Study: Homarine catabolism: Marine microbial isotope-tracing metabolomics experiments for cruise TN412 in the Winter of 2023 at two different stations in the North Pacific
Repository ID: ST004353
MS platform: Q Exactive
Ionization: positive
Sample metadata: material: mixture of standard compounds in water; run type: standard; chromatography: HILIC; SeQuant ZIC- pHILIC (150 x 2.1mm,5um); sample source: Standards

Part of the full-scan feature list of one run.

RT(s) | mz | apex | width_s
1399 | 83.038 | 9.5e4 | 9
1399 | 156.983 | 8.1e4 | 86
1399 | 61.048 | 4.2e4 | 41
1399 | 396.970 | 4.2e4 | 33
1399 | 415.982 | 3.1e4 | 25
1400 | 105.045 | 6.9e4 | 49
1400 | 199.006 | 5.6e4 | 93
1400 | 144.052 | 3.0e4 | 93
1400 | 142.004 | 3.0e4 | 6
1400 | 99.067 | 2.6e4 | 12
1400 | 126.021 | 2.5e4 | 29
1401 | 231.983 | 1.9e5 | 522
1401 | 173.993 | 1.6e5 | 106
1401 | 77.039 | 1.2e5 | 14
1401 | 188.923 | 7.1e4 | 110
1401 | 200.042 | 5.8e4 | 87
1401 | 143.055 | 4.9e4 | 16
1401 | 253.952 | 3.8e4 | 18
1401 | 229.950 | 3.0e4 | 21
1401 | 127.017 | 2.5e4 | 23
1401 | 214.905 | 2.4e4 | 49
1402 | 86.061 | 1.3e5 | 289
1402 | 83.018 | 8.1e4 | 36
1402 | 201.039 | 6.0e4 | 75
1402 | 320.109 | 3.1e4 | 22
1402 | 217.180 | 2.6e4 | 7
1402 | 498.951 | 2.6e4 | 17
1402 | 647.884 | 2.6e4 | 28
1402 | 216.006 | 1.3e5 | 80
1402 | 192.954 | 7.4e4 | 74
1402 | 192.990 | 4.9e4 | 68
1402 | 126.103 | 4.5e4 | 10
1403 | 168.044 | 9.6e4 | 78
1403 | 167.047 | 7.1e4 | 52
1403 | 416.979 | 2.8e4 | 39
1404 | 103.087 | 1.2e5 | 6
1404 | 119.082 | 6.0e4 | 11
1404 | 142.996 | 4.1e4 | 48
1404 | 102.128 | 2.5e4 | 74
1405 | 217.006 | 5.4e4 | 61
1405 | 98.978 | 4.4e4 | 34
1406 | 190.956 | 2.2e5 | 113
1406 | 88.024 | 5.3e4 | 8
1406 | 166.071 | 2.6e4 | 14
1406 | 120.973 | 2.5e4 | 18
1407 | 94.546 | 1.1e5 | 24
1407 | 149.117 | 3.4e4 | 41
1407 | 161.041 | 2.5e4 | 33
1408 | 184.057 | 4.0e4 | 41
1409 | 224.037 | 3.0e4 | 86
1410 | 314.002 | 6.8e4 | 84
1410 | 172.946 | 3.7e4 | 36
1410 | 203.007 | 3.3e4 | 52
1410 | 127.075 | 2.7e4 | 18
1411 | 226.021 | 8.4e4 | 73
1412 | 329.964 | 3.0e4 | 80
1412 | 159.065 | 2.7e4 | 8
1413 | 83.038 | 1.1e5 | 17
1413 | 99.041 | 5.5e4 | 115
1413 | 99.988 | 2.8e4 | 28
1413 | 125.986 | 2.4e4 | 44
1413 | 124.004 | 3.4e4 | 13
1413 | 137.984 | 2.5e4 | 23
1414 | 257.962 | 4.1e4 | 78
1415 | 199.181 | 2.6e4 | 73
1416 | 88.024 | 5.1e4 | 16
1416 | 285.975 | 2.5e4 | 63
1416 | 139.075 | 2.5e4 | 29
1417 | 162.076 | 3.7e4 | 22
1417 | 217.982 | 3.2e4 | 41
1418 | 141.114 | 5.8e4 | 16
1418 | 168.069 | 2.7e4 | 29
1419 | 71.061 | 3.7e4 | 12
1419 | 301.952 | 3.2e4 | 31
1419 | 143.082 | 2.4e4 | 21
1420 | 83.038 | 9.5e4 | 6
1420 | 232.114 | 2.5e4 | 11
1420 | 296.046 | 2.5e4 | 15
1420 | 247.167 | 2.4e4 | 11
1421 | 218.003 | 6.8e4 | 56
1421 | 517.891 | 3.0e4 | 5
1421 | 154.098 | 2.8e4 | 25
1421 | 101.108 | 2.6e4 | 19
1422 | 116.989 | 1.5e5 | 85
1422 | 126.041 | 7.5e4 | 22
1423 | 84.056 | 1.9e5 | 199
1423 | 145.934 | 3.9e4 | 87
1423 | 157.086 | 3.1e4 | 17
1424 | 191.957 | 6.7e4 | 77
1424 | 115.956 | 4.4e4 | 71
1424 | 84.019 | 2.5e4 | 43
1425 | 128.954 | 8.8e4 | 11
1425 | 98.978 | 4.0e4 | 15
1425 | 115.087 | 2.9e4 | 22
1425 | 94.547 | 8.7e4 | 24
1425 | 308.990 | 3.2e4 | 16
1425 | 193.990 | 3.1e4 | 30
1426 | 62.061 | 1.2e5 | 39
1427 | 83.038 | 1.3e5 | 11
1427 | 62.025 | 3.3e4 | 18
